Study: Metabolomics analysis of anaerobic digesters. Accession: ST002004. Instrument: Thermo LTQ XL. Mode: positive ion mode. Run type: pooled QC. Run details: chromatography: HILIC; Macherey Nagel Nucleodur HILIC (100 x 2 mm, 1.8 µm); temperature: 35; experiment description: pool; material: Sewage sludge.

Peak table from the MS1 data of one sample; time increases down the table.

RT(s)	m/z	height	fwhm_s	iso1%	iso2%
419	409.220	1.1e4	14	-	-
419	274.261	9.0e3	7	-	-
420	74.096	4.5e4	9	-	-
420	429.318	2.2e4	12	-	-
420	112.050	1.4e4	8	-	-
420	630.441	1.1e4	11	-	-
420	264.195	9.2e3	9	-	-
420	321.151	9.0e3	5	-	-
421	372.347	4.4e4	23	-	-
421	557.256	1.1e4	13	-	-
421	278.211	1.1e4	10	-	-
422	200.237	6.8e4	8	14	-
422	370.331	2.6e4	22	30	-
422	260.258	1.5e4	10	-	-
422	572.400	1.2e4	15	-	-
422	344.167	8.6e3	17	-	-
423	60.044	3.6e5	13	-	-
423	564.357	6.9e4	19	35	-
423	218.211	4.7e4	15	16	-
423	164.106	2.3e4	5	-	-
423	286.119	1.4e4	7	-	-
423	79.029	8.7e3	11	-	-
423	244.227	7.8e3	13	-	-
424	165.109	7.1e4	12	-	-
424	118.086	5.8e4	19	-	-
424	585.286	2.6e4	18	-	-
424	536.326	2.3e4	21	-	-
424	514.357	1.4e4	11	-	-
425	186.221	6.6e4	6	10	-
425	258.279	2.3e4	15	-	-
425	112.895	1.7e4	13	-	-
426	79.989	2.8e5	18	-	-
426	81.987	1.5e4	25	-	-
427	403.229	1.1e4	16	-	-
427	302.268	1.5e4	15	-	-
427	378.238	9.0e3	12	-	-
427	391.284	8.2e3	8	-	-
428	334.295	6.8e4	7	17	-
428	102.074	1.7e4	21	-	-
428	630.317	8.7e3	9	-	-
428	66.148	8.4e3	19	-	-
429	288.253	1.0e5	18	20	-
429	230.242	2.0e4	7	-	-
429	326.067	1.3e4	14	-	-
430	164.106	2.8e4	7	-	-
430	328.320	1.7e4	13	-	-
430	230.254	1.3e4	7	-	-
430	411.321	9.5e3	9	-	-
432	456.316	1.2e4	18	-	-
433	580.352	1.9e4	27	-	-
433	202.216	1.1e4	13	-	-
433	398.274	8.9e3	10	-	-
434	337.125	2.0e4	29	-	-
434	112.895	1.8e4	11	-	-
434	164.049	9.2e3	38	-	-
435	286.273	4.4e4	10	-	-
435	562.341	1.5e4	10	-	-
435	131.162	1.3e4	21	-	-
435	503.376	1.2e4	31	-	-
435	111.066	9.5e3	8	-	-
435	415.324	8.1e3	13	-	-
436	359.247	8.6e3	7	-	-
436	60.044	3.7e5	6	-	-
436	316.196	1.9e4	20	-	-
437	130.158	2.6e5	13	-	-
437	165.109	7.1e4	14	-	-
437	629.313	2.5e4	17	-	-
437	359.221	1.3e4	13	-	-
437	164.171	9.4e3	27	-	-
437	346.331	8.3e3	10	-	-
438	608.383	6.5e4	13	38	-
438	164.106	2.4e4	19	-	-
438	274.237	1.7e4	13	-	-
438	284.098	1.5e4	5	-	-
438	59.059	1.4e4	23	-	-
438	321.113	7.5e3	8	-	-
439	66.148	9.9e3	14	-	-
440	321.151	1.1e4	14	-	-
440	146.980	1.1e4	28	-	-
440	207.159	1.1e4	8	-	-
440	323.206	8.0e3	4	-	-
441	60.044	3.9e5	23	-	-
441	287.116	8.8e4	44	11	-
441	298.185	7.9e4	25	-	-
441	376.226	8.5e3	4	-	-
442	279.170	6.3e4	24	16	-
442	112.896	1.8e4	16	-	-
442	114.892	7.6e3	18	-	-
443	268.097	2.3e4	22	-	-
443	178.125	1.3e4	10	-	-
443	326.067	1.3e4	11	-	-
443	361.162	1.2e4	12	-	-
444	319.115	8.3e4	24	-	-
444	399.357	2.0e4	10	-	-
444	146.093	1.5e4	28	-	-
444	81.044	1.2e4	29	-	-
444	228.232	1.1e4	8	-	-
444	124.086	9.6e3	10	-	-
444	345.188	2.0e4	12	-	-
444	739.571	1.9e4	30	-	-
444	299.189	1.4e4	19	-	-
445	359.220	2.2e4	11	-	-
445	199.039	1.3e4	18	-	-
445	679.532	1.2e4	4	-	-
446	165.109	5.9e4	4	14	-
446	698.986	3.1e4	11	-	-
446	114.091	2.1e4	15	-	-
446	320.118	1.3e4	18	-	-
446	297.126	1.1e4	16	-	-
446	350.207	1.1e4	8	-	-
447	340.259	1.8e5	6	40	-
447	232.190	1.2e4	10	-	-
447	415.324	9.6e3	6	-	-
448	286.119	2.0e4	9	-	-
449	737.564	2.1e5	38	42	-
449	361.229	6.9e4	14	-	-
449	698.484	3.9e4	10	-	-
449	754.439	2.9e4	21	-	-
449	546.399	1.8e4	34	-	-
449	438.378	1.5e4	4	-	-
449	250.180	1.4e4	8	-	-
449	370.331	9.0e3	4	-	-
450	652.411	4.9e4	10	35	-
450	673.340	2.0e4	10	-	-
451	165.109	9.2e4	7	-	-
451	265.154	2.7e4	11	-	-
451	197.164	1.2e4	12	-	-
451	260.221	1.2e4	28	-	-
451	359.254	1.2e4	7	-	-
452	359.222	2.7e4	5	-	-
452	361.730	2.4e4	19	-	-
452	358.270	2.1e4	13	-	-
452	624.379	2.0e4	20	-	-
452	262.201	1.3e4	32	-	-
452	645.310	1.0e4	8	-	-
452	267.172	8.4e3	8	-	-
452	753.435	5.3e4	27	-	-
452	359.240	3.5e4	18	-	-
452	755.431	1.7e4	20	-	-
452	288.117	1.5e4	10	-	-
453	780.453	1.2e4	21	-	-
453	378.321	1.1e4	17	-	-
454	123.091	3.7e5	8	-	-
454	79.989	3.3e5	30	-	-
454	202.180	1.3e4	7	-	-
454	178.125	8.7e3	7	-	-
456	289.096	1.7e4	10	-	-
456	331.172	1.1e4	12	-	-
456	199.180	9.4e3	29	-	-
456	526.430	7.9e3	8	-	-
456	194.481	7.7e3	29	-	-
457	343.295	9.2e3	15	-	-
457	114.091	8.8e3	8	-	-
457	114.893	8.1e3	6	-	-
458	380.254	1.3e4	5	-	-
458	280.173	1.0e4	6	-	-
459	286.107	1.4e4	27	-	-
459	243.287	1.0e4	6	-	-
459	330.336	9.8e3	37	-	-
460	60.044	4.1e5	16	-	-
460	246.206	1.6e5	31	-	-
460	359.225	3.4e4	5	-	-
460	144.080	2.4e4	7	-	-
460	318.181	1.0e4	26	-	-
460	415.325	7.5e3	10	-	-
460	165.109	1.0e5	6	10	-
460	198.185	3.7e4	56	-	-
460	155.154	3.3e4	12	-	-
460	164.114	2.7e4	9	-	-
460	122.096	2.7e4	7	-	-
460	325.071	1.2e4	9	-	-
460	178.124	1.2e4	8	-	-
460	164.080	7.8e3	10	-	-
461	123.091	4.3e5	4	-	-
461	161.107	3.0e4	9	-	-
462	696.437	3.4e4	14	32	-
462	247.209	1.7e4	36	-	-
462	668.406	1.4e4	24	-	-
462	546.399	1.3e4	28	-	-
462	124.086	1.1e4	10	-	-
463	287.116	9.5e4	13	-	-
463	268.102	1.7e4	13	-	-
463	146.980	1.2e4	13	-	-
463	81.044	1.1e4	15	-	-
463	364.091	1.1e4	26	-	-
464	286.120	2.9e4	11	-	-
464	370.179	1.8e4	9	-	-
464	69.044	1.4e4	43	-	-
464	717.367	1.2e4	20	-	-
464	178.133	9.1e3	8	-	-
464	163.968	7.7e3	4	-	-
465	83.060	1.1e4	14	-	-
467	232.190	1.1e4	31	-	-
468	344.254	3.3e4	22	-	-
468	81.987	2.3e4	13	-	-
468	279.158	1.4e4	21	-	-
468	56.049	7.6e3	13	-	-
468	111.091	1.3e4	42	-	-
468	336.191	8.7e3	18	-	-
469	389.713	1.8e4	20	-	-
469	761.393	1.3e4	15	-	-
469	391.284	1.0e4	19	-	-
469	82.970	7.8e3	26	-	-
470	60.044	3.5e5	5	-	-
470	287.116	9.4e4	9	16	-
470	88.075	6.2e4	31	-	-
470	740.464	2.4e4	8	40	-
470	370.735	1.2e4	17	-	-
470	438.378	9.3e3	13	-	-
470	358.367	8.2e3	20	-	-
471	379.248	4.0e4	12	29	-
471	160.107	1.1e4	4	-	-
471	97.076	9.1e3	7	-	-
472	164.117	1.8e4	31	-	-
472	164.049	1.4e4	31	-	-
472	398.002	1.2e4	46	-	-
473	79.989	4.2e5	22	-	-
473	189.032	8.2e3	29	-	-
473	260.222	7.9e3	13	-	-
474	306.263	9.9e3	68	-	-
475	204.141	1.3e4	28	-	-
475	368.752	1.1e4	8	-	-
475	225.134	9.7e3	22	-	-
475	300.289	9.2e3	8	-	-
476	60.044	4.1e5	4	-	-
476	263.142	3.7e4	15	-	-
476	146.093	1.9e4	10	-	-
476	409.259	9.6e3	6	-	-
477	295.165	2.6e4	6	-	-
477	117.113	1.6e4	20	-	-
477	95.060	1.0e4	38	-	-
477	387.245	8.9e3	5	-	-
477	482.405	7.7e3	17	-	-
477	180.138	3.7e4	7	-	-
477	178.122	2.0e4	17	-	-
477	112.895	1.6e4	30	-	-
477	267.171	1.2e4	13	-	-
477	372.347	1.2e4	59	-	-
477	164.099	8.5e3	24	-	-
477	146.099	8.3e3	9	-	-
478	287.116	9.0e4	6	-	-
478	60.057	8.8e3	4	-	-
479	411.726	2.9e4	9	40	-
479	170.128	1.6e4	22	-	-
479	390.765	1.4e4	8	-	-
480	401.261	6.5e4	9	45	-
480	246.189	3.0e4	16	-	-
480	380.301	1.5e4	5	-	-
480	784.492	1.4e4	10	-	-
480	124.086	1.1e4	38	-	-
480	422.191	8.7e3	9	-	-
481	326.067	1.4e4	16	-	-
481	712.433	1.1e4	17	-	-
481	102.067	8.1e3	11	-	-
482	500.380	1.6e4	13	46	-
482	121.064	1.4e4	8	-	-
482	491.298	1.1e4	10	-	-
482	366.202	1.1e4	32	-	-
482	334.273	9.8e3	9	-	-
482	243.287	8.4e3	22	-	-
483	138.091	4.3e4	6	-	-
483	392.748	1.4e4	13	-	-
484	472.316	1.4e5	8	47	-
484	453.343	1.1e5	8	59	-
484	267.134	1.4e4	7	-	-
484	171.068	7.8e3	14	-	-
485	245.186	3.6e5	13	-	-
485	434.241	1.6e4	14	-	-
485	325.072	1.5e4	16	-	-
485	438.378	7.8e3	8	-	-
486	295.165	2.1e4	14	-	-
486	286.120	1.5e4	14	-	-
486	97.076	1.4e4	9	-	-
486	412.779	1.2e4	10	-	-
486	387.246	1.2e4	11	-	-
486	100.112	1.2e4	5	-	-
486	109.076	2.3e4	12	-	-
486	402.313	1.4e4	7	-	-
486	286.106	1.3e4	21	-	-
487	60.044	3.6e5	5	-	-
487	423.275	5.0e4	15	47	-
487	454.346	2.1e4	9	-	-
487	424.327	1.4e4	7	-	-
487	309.181	1.3e4	5	-	-
487	97.076	1.1e4	9	-	-
488	433.739	2.4e4	10	-	-
488	83.060	8.6e3	12	-	-
488	164.098	8.4e3	12	-	-
488	123.087	7.7e3	19	-	-
489	473.324	1.2e4	10	-	-
489	123.096	8.6e3	7	-	-
490	100.112	1.3e4	9	-	-
490	107.055	1.2e4	12	-	-
490	150.094	9.9e3	24	-	-
490	146.980	9.1e3	22	-	-
491	166.113	1.0e4	14	-	-
491	146.099	1.0e4	22	-	-
492	400.254	8.9e3	11	-	-
493	456.804	1.2e4	7	-	-
494	60.044	4.2e5	9	-	-
494	455.752	3.0e4	14	35	-
494	316.223	2.9e4	11	-	-
494	268.098	2.8e4	8	-	-
494	164.049	1.6e4	43	-	-
494	166.114	1.2e4	33	-	-
494	446.339	9.1e3	7	-	-
494	260.222	8.6e3	6	-	-
495	202.180	4.8e4	11	-	-
495	237.123	2.2e4	10	-	-
495	376.320	1.2e4	11	-	-
495	444.203	8.1e3	4	-	-
495	164.106	4.4e4	5	-	-
495	466.217	1.2e4	13	-	-
495	458.297	1.2e4	12	-	-
495	419.276	8.5e3	14	-	-
496	445.287	5.2e4	13	47	-
496	409.259	2.3e4	14	-	-
496	431.774	1.4e4	23	-	-
496	164.100	1.3e4	20	-	-
496	286.120	1.3e4	8	-	-
496	326.066	1.2e4	16	-	-
496	614.428	7.6e3	7	-	-
497	166.106	1.2e5	63	-	-
497	286.108	1.9e4	20	-	-
497	478.817	1.5e4	4	-	-
497	164.119	1.0e4	18	-	-
497	243.287	1.0e4	31	-	-
497	350.207	9.0e3	17	-	-
497	98.975	8.4e3	22	-	-
497	273.030	8.1e3	30	-	-
498	330.239	2.1e4	14	-	-
498	419.723	1.7e4	8	44	-
498	266.156	1.7e4	7	-	-
498	346.233	1.5e4	20	-	-
498	332.219	1.0e4	5	-	-
498	345.170	1.0e4	5	-	-
498	263.178	8.6e3	13	-	-
499	467.802	2.1e4	16	-	-
499	207.159	1.2e4	49	-	-
499	468.353	9.9e3	9	-	-
499	391.284	9.1e3	6	-	-
499	81.044	7.6e3	17	-	-
499	393.213	7.6e3	6	-	-
500	325.072	1.7e4	13	-	-
500	441.737	1.4e4	16	-	-
500	335.038	1.1e4	11	-	-
500	488.229	9.2e3	14	-	-
501	409.259	1.7e4	11	65	-
501	627.432	9.7e3	7	-	-
501	286.102	9.1e3	5	-	-
502	370.997	1.9e4	33	-	-
502	326.066	1.3e4	27	-	-
502	60.057	8.0e3	15	-	-
503	467.300	4.4e4	15	-	-
503	477.765	2.7e4	13	-	-
503	253.085	1.3e4	32	-	-
503	104.107	9.2e3	46	-	-
503	500.830	8.4e3	7	-	-
504	287.116	1.1e5	35	-	-
504	333.042	9.9e4	33	9	-
504	685.484	1.4e4	11	-	-
504	330.263	1.4e4	7	-	-
504	401.275	9.2e3	22	-	-
504	242.087	8.7e3	46	-	-
504	231.170	2.7e5	14	9	-
504	126.127	1.0e4	9	-	-
504	685.488	8.8e3	13	-	-
504	167.110	8.2e3	31	-	-
505	60.044	3.7e5	11	-	-
505	268.097	2.2e4	7	-	-
505	178.125	2.1e4	19	-	-
505	364.091	1.1e4	23	-	-
505	254.157	1.0e4	9	-	-
505	490.366	9.6e3	14	-	-
505	69.044	8.3e3	10	-	-
506	350.068	5.7e4	35	-	-
506	205.097	4.1e4	8	-	-
506	444.280	1.2e4	15	-	-
506	97.076	1.0e4	14	-	-
506	585.401	8.7e3	7	-	-
507	431.272	2.5e4	20	-	-
507	212.086	1.2e4	30	-	-
507	146.980	8.3e3	29	-	-
507	129.102	7.9e3	22	-	-
508	165.109	2.3e5	47	5	-
508	146.094	1.3e4	28	-	-
508	522.843	1.1e4	6	-	-
508	345.170	8.7e3	4	-	-
508	275.277	7.6e3	8	-	-
509	109.076	1.9e4	31	-	-
509	293.127	1.1e4	23	-	-
509	391.284	9.1e3	7	-	-
509	262.201	9.0e3	9	-	-
509	95.060	7.8e3	27	-	-
510	489.313	4.7e4	13	48	-
510	499.778	2.9e4	18	44	-
510	359.233	2.1e4	9	-	-
510	114.091	1.3e4	37	-	-
510	286.122	1.3e4	9	-	-
510	199.180	1.1e4	22	-	-
